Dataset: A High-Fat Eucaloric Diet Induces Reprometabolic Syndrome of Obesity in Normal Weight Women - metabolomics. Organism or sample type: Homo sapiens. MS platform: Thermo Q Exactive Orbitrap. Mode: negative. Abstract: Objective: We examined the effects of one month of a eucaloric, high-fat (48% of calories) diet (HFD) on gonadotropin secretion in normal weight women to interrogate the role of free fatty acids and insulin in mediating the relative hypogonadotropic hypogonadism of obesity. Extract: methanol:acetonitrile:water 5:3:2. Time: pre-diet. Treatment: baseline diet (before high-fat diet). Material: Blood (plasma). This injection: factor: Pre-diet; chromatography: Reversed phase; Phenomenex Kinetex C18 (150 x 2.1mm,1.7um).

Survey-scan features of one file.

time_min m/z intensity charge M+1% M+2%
0.60 94.028 5.9e4 - - -
0.60 383.987 5.7e4 - - -
0.60 318.016 5.3e4 - - -
0.60 152.938 5.3e4 - - -
0.60 118.950 3.0e4 - - -
0.61 331.995 1.3e5 - - -
0.61 283.994 1.2e5 - - -
0.61 241.012 5.7e4 - - -
0.61 194.905 2.6e5 - - -
0.61 260.999 5.4e4 - - -
0.61 195.905 4.7e4 - - -
0.61 150.022 3.9e4 - - -
0.61 258.987 2.7e4 - - -
0.63 188.002 1.5e5 - - -
0.63 181.965 7.9e4 - - -
0.63 411.004 7.4e4 - - -
0.63 274.141 4.3e4 - - -
0.63 189.004 4.1e4 - - -
0.63 230.992 4.1e4 - - -
0.63 403.925 3.6e4 - - -
0.63 214.048 2.9e4 - - -
0.63 512.046 2.5e4 - - -
0.63 347.013 1.9e4 - - -
0.63 232.987 1.8e4 - - -
0.63 203.020 3.0e5 - - -
0.63 167.043 2.9e5 - - -
0.63 114.018 1.7e5 - - -
0.63 243.039 1.1e5 - - -
0.63 205.017 1.0e5 - - -
0.63 79.956 7.8e4 - - -
0.63 291.131 5.8e4 - - -
0.63 182.986 5.6e4 - - -
0.63 223.932 5.4e4 - - -
0.63 493.073 4.4e4 - - -
0.63 249.021 4.0e4 - - -
0.63 265.021 4.0e4 - - -
0.63 272.087 3.5e4 - - -
0.63 148.061 2.7e4 - - -
0.64 432.059 2.8e5 1 14 -
0.64 313.113 2.7e5 - - -
0.64 304.071 2.4e5 - - -
0.64 146.058 2.2e5 - - -
0.64 213.049 2.0e5 - - -
0.64 120.011 1.5e5 - - -
0.64 186.038 5.3e4 - - -
0.64 172.022 2.8e4 - - -
0.64 130.050 3.4e5 - - -
0.64 309.119 3.1e5 - - -
0.64 311.110 3.1e5 1 15 -
0.64 204.981 2.5e5 - - -
0.64 125.023 2.1e5 - - -
0.64 175.024 2.1e5 - - -
0.64 269.088 2.0e5 - - -
0.64 117.018 1.9e5 - - -
0.64 323.110 1.7e5 - - -
0.64 213.017 1.4e5 - - -
0.64 310.115 1.4e5 - - -
0.64 83.012 8.5e4 - - -
0.64 299.098 8.4e4 - - -
0.64 434.107 8.4e4 - - -
0.64 99.007 7.5e4 - - -
0.64 300.076 7.4e4 - - -
0.64 302.101 7.1e4 - - -
0.64 347.107 6.9e4 - - -
0.64 271.067 6.6e4 - - -
0.64 296.099 6.2e4 - - -
0.64 200.053 6.0e4 - - -
0.64 138.022 5.6e4 - - -
0.64 254.043 5.1e4 - - -
0.64 99.044 5.0e4 - - -
0.64 241.999 5.0e4 - - -
0.64 218.067 4.7e4 - - -
0.64 320.157 4.7e4 - - -
0.64 159.077 4.1e4 - - -
0.64 237.061 3.9e4 - - -
0.64 461.085 3.7e4 - - -
0.64 287.086 3.3e4 - - -
0.64 226.056 3.2e4 - - -
0.64 355.136 3.2e4 - - -
0.64 341.109 2.8e4 - - -
0.64 210.065 2.7e4 - - -
0.64 312.130 2.7e4 - - -
0.65 85.028 3.4e5 - - -
0.65 223.046 3.1e5 - - -
0.65 466.053 2.7e5 1 20 -
0.65 159.029 2.6e5 - - -
0.65 178.050 1.6e5 - - -
0.65 95.012 1.5e5 - - -
0.65 193.035 1.3e5 - - -
0.65 381.978 1.2e5 - - -
0.65 164.895 1.0e5 - - -
0.65 141.018 8.8e4 - - -
0.65 357.104 8.2e4 - - -
0.65 381.102 8.0e4 - - -
0.65 307.115 7.6e4 - - -
0.65 247.023 7.5e4 - - -
0.65 132.065 7.1e4 - - -
0.65 344.075 5.9e4 - - -
0.65 353.062 5.3e4 2 52 -
0.65 97.028 4.7e4 - - -
0.65 222.062 4.4e4 - - -
0.65 107.034 3.7e4 - - -
0.65 296.992 3.6e4 - - -
0.65 261.979 3.3e4 - - -
0.65 269.052 3.1e4 - - -
0.65 253.057 2.7e4 - - -
0.65 488.035 2.6e4 - - -
0.65 275.018 2.3e4 - - -
0.65 89.046 1.8e4 - - -
0.66 102.055 1.9e5 - - -
0.66 144.065 1.1e5 - - -
0.66 151.060 8.4e4 - - -
0.66 157.036 7.3e4 - - -
0.66 201.038 7.2e4 - - -
0.66 304.000 6.9e4 - - -
0.66 261.059 6.1e4 - - -
0.66 282.120 5.2e4 - - -
0.66 139.000 4.6e4 - - -
0.66 217.047 3.7e4 - - -
0.66 509.094 3.0e4 - - -
0.66 242.052 2.9e4 - - -
0.66 387.115 2.9e4 - - -
0.66 156.027 2.4e4 - - -
0.66 367.105 3.3e5 1 13 -
0.66 72.992 2.3e5 - - -
0.66 141.016 2.1e5 - - -
0.66 162.076 8.7e4 - - -
0.66 153.016 7.7e4 - - -
0.66 366.109 7.6e4 - - -
0.66 109.028 4.3e4 - - -
0.66 247.043 4.1e4 - - -
0.66 144.029 3.2e4 - - -
0.66 287.994 2.0e4 - - -
0.67 220.119 1.6e5 1 12 -
0.67 151.025 1.2e5 - - -
0.67 196.074 8.7e4 - - -
0.67 306.167 8.6e4 - - -
0.67 199.037 8.4e4 - - -
0.67 340.161 7.4e4 - - -
0.67 222.098 6.4e4 - - -
0.67 182.043 5.6e4 - - -
0.67 142.050 5.3e4 - - -
0.67 116.971 4.5e4 - - -
0.67 547.169 3.5e4 - - -
0.67 207.051 3.0e4 - - -
0.67 198.071 2.7e4 - - -
0.67 138.889 2.2e4 - - -
0.67 176.075 2.1e4 - - -
0.67 205.052 3.8e4 - - -
0.67 382.980 2.0e4 - - -
0.68 137.023 8.0e4 - - -
0.68 134.027 3.3e4 - - -
0.69 146.081 3.3e5 - - -
0.69 296.135 3.3e5 - - -
0.69 197.067 1.7e5 - - -
0.69 202.048 1.5e5 - - -
0.69 157.086 1.2e5 - - -
0.69 184.058 1.2e5 - - -
0.69 248.054 1.1e5 - - -
0.69 289.068 9.7e4 - - -
0.69 165.055 8.1e4 - - -
0.69 140.009 7.8e4 - - -
0.69 238.025 7.6e4 - - -
0.69 159.102 7.3e4 - - -
0.69 150.038 6.0e4 - - -
0.69 283.030 5.1e4 - - -
0.69 145.086 4.5e4 - - -
0.69 169.086 4.1e4 - - -
0.69 212.059 3.7e4 - - -
0.69 187.097 3.3e4 - - -
0.69 167.034 3.2e4 - - -
0.69 171.138 2.6e4 - - -
0.69 126.904 2.5e4 - - -
0.69 115.006 2.5e4 - - -
0.69 171.498 2.4e4 - - -
0.69 255.087 2.3e4 - - -
0.69 135.044 2.3e4 - - -
0.69 153.030 2.0e4 - - -
0.69 153.066 1.9e4 - - -
0.69 187.905 1.8e4 - - -
0.69 126.055 1.8e4 - - -
0.69 321.004 1.7e4 - - -
0.69 171.910 1.5e4 - - -
0.69 130.943 2.8e5 - - -
0.69 100.932 2.1e5 - - -
0.69 143.914 1.9e5 - - -
0.69 160.935 8.7e4 - - -
0.69 171.102 8.0e4 - - -
0.69 285.002 6.6e4 - - -
0.69 171.047 4.2e4 - - -
0.69 134.046 3.9e4 - - -
0.69 313.053 3.6e4 - - -
0.69 131.943 3.2e4 - - -
0.69 142.995 2.9e4 - - -
0.69 101.932 2.5e4 - - -
0.69 159.938 2.4e4 - - -
0.69 122.032 1.3e4 - - -
0.70 323.963 1.6e4 - - -
0.70 294.994 1.3e4 - - -
0.71 125.071 1.3e4 - - -
